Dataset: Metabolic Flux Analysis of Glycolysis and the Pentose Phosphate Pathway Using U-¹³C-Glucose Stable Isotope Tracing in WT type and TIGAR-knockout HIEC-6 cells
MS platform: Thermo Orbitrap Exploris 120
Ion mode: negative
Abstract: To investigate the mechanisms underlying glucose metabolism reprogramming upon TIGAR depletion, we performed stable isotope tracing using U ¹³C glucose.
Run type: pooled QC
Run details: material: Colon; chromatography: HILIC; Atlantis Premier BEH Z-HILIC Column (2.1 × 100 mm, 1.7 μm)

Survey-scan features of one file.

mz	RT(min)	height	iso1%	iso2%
141.9238	4.74	4.6e4	-	-
125.0432	4.74	3.3e4	-	-
128.0353	4.75	1.9e5	-	-
85.0043	4.76	2.5e5	-	-
154.0985	4.76	2.2e5	9	-
114.9493	4.76	1.4e5	-	-
141.0207	4.76	7.5e4	-	-
73.0295	4.76	1.6e5	-	-
84.9906	4.76	1.5e5	-	-
119.0170	4.77	9.7e4	-	-
116.0718	4.78	1.5e5	-	-
80.9168	4.78	5.4e4	-	-
143.9156	4.79	1.2e5	-	-
101.0608	4.80	1.3e5	-	-
135.8948	4.81	2.1e5	-	-
84.9906	4.81	1.7e5	-	-
79.0176	4.81	6.5e4	-	-
83.0250	4.81	1.2e5	-	-
112.0153	4.81	1.2e5	-	-
143.9156	4.81	1.1e5	-	-
116.9328	4.81	1.0e5	-	-
109.0156	4.82	1.3e5	-	-
104.0128	4.82	1.3e5	-	-
112.9856	4.82	1.3e5	-	-
112.9225	4.82	9.6e4	-	-
114.9493	4.82	8.3e4	-	-
111.0200	4.82	6.3e4	-	-
145.0268	4.83	1.7e5	-	-
78.9189	4.83	7.2e4	-	-
88.0404	4.84	1.8e5	-	-
134.0109	4.84	9.0e4	-	-
112.9993	4.84	8.4e4	-	-
80.9168	4.84	7.4e4	-	-
79.0175	4.84	7.1e4	-	-
131.0350	4.84	7.0e4	-	-
97.9313	4.84	2.0e4	-	-
104.0353	4.84	2.5e5	-	-
128.0353	4.84	1.6e5	-	-
121.9440	4.84	2.0e4	-	-
73.0295	4.85	1.7e5	-	-
100.9461	4.85	9.7e4	-	-
120.0338	4.85	3.6e4	-	-
135.8948	4.86	2.1e5	-	-
119.9470	4.86	5.1e4	-	-
85.0043	4.86	2.1e5	-	-
79.0176	4.87	6.4e4	-	-
141.9238	4.87	4.6e4	-	-
112.9225	4.88	8.5e4	-	-
112.0517	4.89	1.7e5	-	-
116.9234	4.89	7.7e4	-	-
74.0247	4.89	2.0e5	-	-
122.0346	4.89	4.7e4	-	-
130.0876	4.90	2.2e5	-	-
88.0404	4.90	1.5e5	-	-
112.9856	4.90	1.2e5	-	-
112.0153	4.90	1.2e5	-	-
78.9590	4.90	7.2e4	-	-
92.0128	4.91	9.0e4	-	-
112.9993	4.91	8.2e4	-	-
74.0247	4.91	1.9e5	-	-
84.9906	4.91	1.8e5	-	-
131.0349	4.91	1.3e5	8	-
116.0718	4.91	1.2e5	-	-
87.0451	4.91	6.7e4	-	-
116.9372	4.91	2.4e4	-	-
85.0043	4.92	2.1e5	-	-
112.9225	4.92	9.0e4	-	-
96.9696	4.92	7.1e4	-	-
141.0199	4.92	6.5e4	-	-
126.9051	4.92	4.3e4	-	-
120.0337	4.92	4.2e4	-	-
118.9182	4.92	3.3e4	-	-
117.9328	4.92	2.0e4	-	-
87.0451	4.93	9.3e4	-	-
100.9461	4.93	8.8e4	-	-
141.0237	4.93	2.9e4	-	-
109.0156	4.94	1.3e5	-	-
101.0608	4.94	1.3e5	-	-
131.0825	4.94	2.5e4	-	-
146.9659	4.95	2.5e5	-	-
80.9168	4.95	6.8e4	-	-
141.0111	4.96	2.8e4	-	-
99.9258	4.96	2.4e5	-	-
118.0159	4.96	1.7e5	-	-
112.0153	4.96	1.1e5	-	-
131.0462	4.96	8.6e4	6	-
112.0516	4.97	1.9e5	-	-
109.0156	4.97	1.3e5	-	-
100.9461	4.97	9.4e4	-	-
80.9168	4.97	7.3e4	-	-
104.0128	4.98	1.2e5	-	-
96.0203	4.99	2.5e5	-	-
128.0353	4.99	1.6e5	-	-
101.0607	4.99	1.3e5	-	-
116.9232	4.99	7.6e4	-	-
116.9149	5.00	2.0e4	-	-
84.9906	5.02	1.9e5	-	-
73.0295	5.02	1.8e5	-	-
109.0156	5.02	1.2e5	-	-
137.8918	5.02	1.1e5	-	-
121.0157	5.02	2.1e5	-	-
118.0159	5.02	1.6e5	-	-
134.0109	5.02	7.4e4	6	-
79.0176	5.02	6.5e4	-	-
92.0254	5.02	5.7e4	-	-
75.0087	5.02	3.9e4	-	-
78.9590	5.03	1.3e5	-	-
101.0608	5.03	1.3e5	-	-
134.8878	5.03	2.4e4	-	-
73.0295	5.04	1.6e5	-	-
134.0472	5.04	1.6e5	-	-
116.0718	5.04	1.1e5	-	-
85.0043	5.04	2.0e5	-	-
98.0248	5.04	3.9e4	-	-
105.0193	5.04	2.6e4	-	-
78.9590	5.05	1.9e5	-	-
128.0353	5.05	1.6e5	-	-
114.0560	5.05	7.1e4	10	-
140.0119	5.05	2.4e4	-	-
112.0516	5.06	1.7e5	-	-
100.9461	5.06	1.0e5	-	-
152.9960	5.06	2.7e4	-	-
78.9591	5.07	1.6e5	-	-
112.0154	5.07	9.5e4	-	-
114.9493	5.07	6.8e4	-	-
104.0353	5.07	4.3e4	-	-
75.0087	5.07	5.6e4	-	-
132.9002	5.08	1.6e5	-	-
135.0424	5.09	2.5e5	-	-
73.0295	5.09	1.6e5	-	-
74.0247	5.09	1.4e5	-	-
109.0156	5.09	1.2e5	-	-
119.9470	5.09	4.2e4	-	-
120.0337	5.09	4.1e4	-	-
117.9308	5.09	2.2e4	-	-
117.9329	5.09	1.9e4	-	-
88.0404	5.10	2.0e5	-	-
85.0043	5.10	1.7e5	-	-
134.0472	5.10	1.5e5	-	-
122.0345	5.10	3.5e4	-	-
99.9258	5.10	2.4e5	-	-
152.0022	5.10	3.5e4	-	-
101.0610	5.11	1.2e5	-	-
98.9490	5.12	2.6e5	-	-
80.9168	5.12	6.2e4	-	-
84.9907	5.12	1.7e5	-	-
109.0156	5.12	1.2e5	-	-
83.0251	5.12	1.2e5	-	-
112.0153	5.12	1.1e5	-	-
104.0128	5.12	1.1e5	-	-
120.0205	5.12	6.2e4	8	-
134.9014	5.12	2.4e4	-	-
89.0356	5.12	2.1e4	-	-
134.0472	5.13	1.6e5	-	-
73.0295	5.14	1.7e5	-	-
112.9993	5.14	6.9e4	7	-
92.0254	5.14	5.5e4	6	-
98.0248	5.14	4.1e4	-	-
112.0153	5.15	1.1e5	-	-
135.0429	5.15	2.0e5	-	-
116.0718	5.15	1.0e5	-	-
122.0345	5.15	4.1e4	-	-
80.9168	5.16	6.7e4	-	-
100.9461	5.17	8.6e4	-	-
134.8878	5.17	2.6e4	-	-
96.0203	5.17	2.5e5	-	-
74.0247	5.17	1.2e5	-	-
83.0250	5.17	1.1e5	-	-
85.0043	5.18	1.8e5	-	-
134.0472	5.18	1.7e5	-	-
118.0159	5.18	1.6e5	-	-
73.0295	5.18	1.6e5	-	-
132.9002	5.18	1.5e5	-	-
109.0156	5.18	1.2e5	-	-
112.9856	5.18	1.0e5	-	-
108.0316	5.18	7.3e4	-	-
74.0248	5.19	1.2e5	4	-
130.0873	5.20	2.3e5	-	-
137.8918	5.20	1.2e5	-	-
118.9327	5.20	7.8e4	-	-
109.0156	5.21	1.2e5	-	-
122.0345	5.21	4.0e4	-	-
138.8901	5.22	3.4e4	-	-
96.9696	5.23	1.0e5	-	-
110.9853	5.23	7.2e4	-	-
116.9239	5.23	6.0e4	-	-
141.0125	5.23	3.8e4	-	-
134.8892	5.23	2.6e4	-	-
99.0451	5.23	3.7e4	-	-
134.0472	5.24	1.8e5	-	-
83.0250	5.24	1.1e5	-	-
114.0560	5.24	5.0e4	-	-
134.9011	5.24	2.1e4	-	-
111.0200	5.25	6.2e4	-	-
98.0248	5.25	4.1e4	-	-
116.9150	5.25	2.0e4	-	-
96.0203	5.25	2.4e5	-	-
116.9237	5.26	7.1e4	-	-
134.8882	5.26	2.7e4	-	-
83.0250	5.28	1.2e5	-	-
96.9696	5.28	1.1e5	-	-
118.9182	5.28	3.9e4	-	-
134.0472	5.29	2.5e5	-	-
83.0252	5.29	1.1e5	-	-
118.9327	5.29	5.6e4	-	-
101.0608	5.30	1.4e5	-	-
114.9493	5.30	8.9e4	-	-
118.0509	5.30	6.0e4	-	-
112.0516	5.31	1.8e5	-	-
85.0043	5.32	2.4e5	-	-
114.0561	5.32	7.1e4	-	-
129.0557	5.32	4.1e4	-	-
92.0254	5.33	1.2e5	-	-
82.9541	5.33	7.1e4	-	-
86.9543	5.33	6.8e4	-	-
131.0348	5.33	3.7e4	-	-
132.0443	5.33	2.0e4	-	-
94.0410	5.33	1.9e4	-	-
132.9235	5.33	2.5e5	-	-
144.0316	5.33	2.5e5	-	-
85.0294	5.33	2.1e5	-	-
129.0193	5.33	2.1e5	-	-
134.0107	5.33	2.0e5	-	-
71.0138	5.33	1.8e5	-	-
98.9391	5.33	1.7e5	-	-
123.0186	5.33	1.6e5	-	-
84.0454	5.33	1.6e5	-	-
74.0247	5.33	1.5e5	-	-
113.9263	5.33	1.4e5	-	-
120.0204	5.33	1.3e5	-	-
103.0531	5.33	1.1e5	-	-
102.9319	5.33	9.9e4	-	-
133.0394	5.33	7.9e4	-	-
131.0236	5.33	7.6e4	-	-
97.9313	5.33	6.7e4	-	-
134.0234	5.33	6.7e4	-	-
146.4104	5.33	5.9e4	-	-
142.9444	5.33	5.4e4	-	-
158.0348	5.33	4.6e4	-	-
109.9339	5.33	4.2e4	-	-
156.0191	5.33	3.9e4	-	-
107.0363	5.33	2.9e4	-	-
112.9992	5.34	2.0e5	-	-
129.0323	5.34	1.8e5	-	-
107.0125	5.34	8.0e4	-	-
143.1077	5.34	7.6e4	-	-
95.0363	5.34	5.4e4	-	-
94.0177	5.34	4.6e4	-	-
82.0298	5.34	4.4e4	-	-
139.9808	5.34	4.0e4	-	-
83.9308	5.34	3.8e4	-	-
133.9234	5.34	2.6e4	-	-
92.0128	5.35	1.9e5	-	-
73.0295	5.35	1.8e5	-	-
79.0175	5.35	1.7e5	-	-
84.9387	5.35	1.3e5	-	-
82.0284	5.35	1.3e5	-	-
98.0248	5.35	1.2e5	-	-
90.0097	5.35	1.0e5	-	-
111.0200	5.35	9.4e4	-	-
122.0346	5.35	8.4e4	-	-
157.0395	5.35	7.4e4	-	-
117.9190	5.35	6.6e4	-	-
145.0395	5.35	6.4e4	-	-
83.0124	5.35	6.0e4	-	-
142.0161	5.35	5.6e4	-	-
143.0360	5.35	5.1e4	-	-
94.0046	5.35	4.5e4	-	-
130.0284	5.35	3.5e4	-	-
149.0230	5.35	2.8e4	-	-
97.0393	5.35	2.4e4	-	-
112.0152	5.35	2.4e5	-	-
111.0087	5.35	2.2e5	-	-
108.0315	5.35	1.6e5	-	-
112.9856	5.35	1.2e5	-	-
150.0181	5.35	4.2e4	-	-
123.0312	5.35	4.0e4	-	-
136.0396	5.35	2.4e4	-	-
137.8918	5.36	1.6e5	-	-
125.9653	5.36	1.5e5	-	-
121.0393	5.36	5.5e4	-	-
114.0197	5.37	9.6e4	-	-
116.9214	5.37	7.4e4	-	-
134.8878	5.37	3.1e4	-	-
125.0105	5.37	2.2e4	-	-
154.0121	5.37	5.2e4	-	-
118.0159	5.38	2.0e5	-	-
84.9906	5.38	1.9e5	-	-
154.0621	5.38	1.7e5	-	-
112.0153	5.38	1.6e5	-	-
130.0873	5.39	2.4e5	-	-
104.0128	5.39	1.5e5	6	-
134.9012	5.39	2.4e4	-	-
112.9856	5.40	1.1e5	-	-
74.0247	5.40	1.1e5	-	-
145.0619	5.40	2.3e4	-	-
109.0156	5.40	1.5e5	-	-
144.0315	5.41	1.3e5	-	-
124.0406	5.41	2.6e4	-	-
98.9490	5.42	2.3e5	-	-
84.9906	5.42	1.7e5	-	-
83.0250	5.42	1.1e5	-	-
135.0427	5.42	2.4e5	-	-
96.9696	5.42	1.4e5	-	-
119.9470	5.42	2.5e4	-	-
80.9168	5.43	6.1e4	-	-
98.0248	5.43	5.8e4	11	-
114.9206	5.43	2.7e4	-	-
146.9659	5.44	1.1e5	-	-
111.0200	5.44	6.3e4	-	-
101.0610	5.45	1.4e5	-	-
132.9003	5.46	1.8e5	-	-
83.0250	5.46	1.1e5	-	-
146.9659	5.46	1.0e5	-	-
145.0505	5.46	8.5e4	-	-
116.9233	5.46	7.6e4	-	-
78.9590	5.47	1.7e5	-	-
116.9724	5.47	3.2e4	-	-
156.9908	5.47	2.6e4	-	-
116.0718	5.47	1.0e5	-	-
80.9168	5.47	5.6e4	-	-
98.9490	5.48	2.3e5	-	-
112.9225	5.48	7.3e4	-	-
122.0345	5.48	4.0e4	-	-
116.9355	5.48	3.5e4	-	-
145.0506	5.50	1.2e5	8	-
71.0138	5.50	5.2e4	-	-
119.9470	5.50	2.2e4	-	-
98.9490	5.50	2.3e5	-	-
101.0607	5.50	1.4e5	-	-
134.9025	5.50	2.4e4	-	-
83.0502	5.50	2.2e4	-	-
142.0509	5.50	2.2e4	-	-
130.0509	5.51	1.1e5	-	-
134.0108	5.51	7.1e4	-	-
112.0404	5.51	3.1e4	-	-
116.9153	5.51	2.2e4	-	-
71.0138	5.52	6.3e4	-	-
134.8881	5.52	2.9e4	-	-
157.1234	5.52	2.0e4	-	-
118.0226	5.52	1.8e5	-	-
112.9225	5.52	7.2e4	7	-
74.0328	5.54	1.6e5	-	-
88.0404	5.54	1.5e5	-	-
134.0109	5.54	8.8e4	-	-
139.0013	5.54	2.8e4	-	-
158.9101	5.54	2.0e4	-	-
109.0156	5.55	1.5e5	-	-
83.0250	5.55	1.2e5	-	-
90.0097	5.55	5.4e4	-	-
99.9258	5.55	2.4e5	-	-
144.0315	5.55	1.5e5	-	-
122.0346	5.55	4.4e4	-	-
132.9002	5.56	2.4e5	-	-
130.0874	5.56	2.2e5	-	-
112.9856	5.56	1.0e5	-	-
98.0248	5.56	4.7e4	-	-
138.8901	5.56	4.7e4	-	-
111.0200	5.57	7.9e4	-	-
114.9493	5.57	1.0e5	-	-
73.0294	5.58	2.2e5	-	-
101.0244	5.58	2.0e5	4	-
145.0142	5.58	9.0e4	6	-
98.0248	5.59	4.9e4	-	-
134.9027	5.59	3.0e4	-	-
110.0248	5.59	2.0e4	-	-
104.0128	5.60	1.1e5	-	-
83.0250	5.60	1.1e5	-	-
74.0247	5.60	8.8e4	-	-
73.0295	5.60	2.0e5	-	-
134.0472	5.60	1.7e5	-	-
128.0353	5.60	1.7e5	-	-
116.9329	5.60	8.2e4	7	-
112.9225	5.60	7.0e4	-	-
118.9182	5.60	5.0e4	-	-
141.9238	5.60	2.5e4	-	-
117.9314	5.60	2.1e4	-	-
98.9491	5.61	2.0e5	-	-
85.0043	5.61	1.8e5	-	-
98.0248	5.61	4.4e4	-	-
133.0142	5.62	1.6e5	-	-
131.0350	5.62	1.1e5	8	-
146.9659	5.62	5.4e4	-	-
87.0451	5.62	6.0e4	-	-
122.0346	5.62	3.8e4	-	-
85.0043	5.63	1.7e5	-	-
101.0609	5.63	1.2e5	-	-
118.9327	5.63	8.2e4	-	-
80.9168	5.63	5.1e4	-	-
101.0607	5.65	1.3e5	-	-
112.9856	5.65	9.0e4	-	-
98.9490	5.65	2.2e5	-	-
103.0401	5.65	2.8e4	-	-
96.9590	5.67	1.7e5	-	-
97.9737	5.68	2.5e5	-	-
120.0205	5.68	1.5e5	-	-
135.0313	5.68	6.2e4	-	-
149.0231	5.68	3.2e4	-	-
136.0264	5.69	2.5e5	-	-
94.0241	5.69	9.9e4	-	-
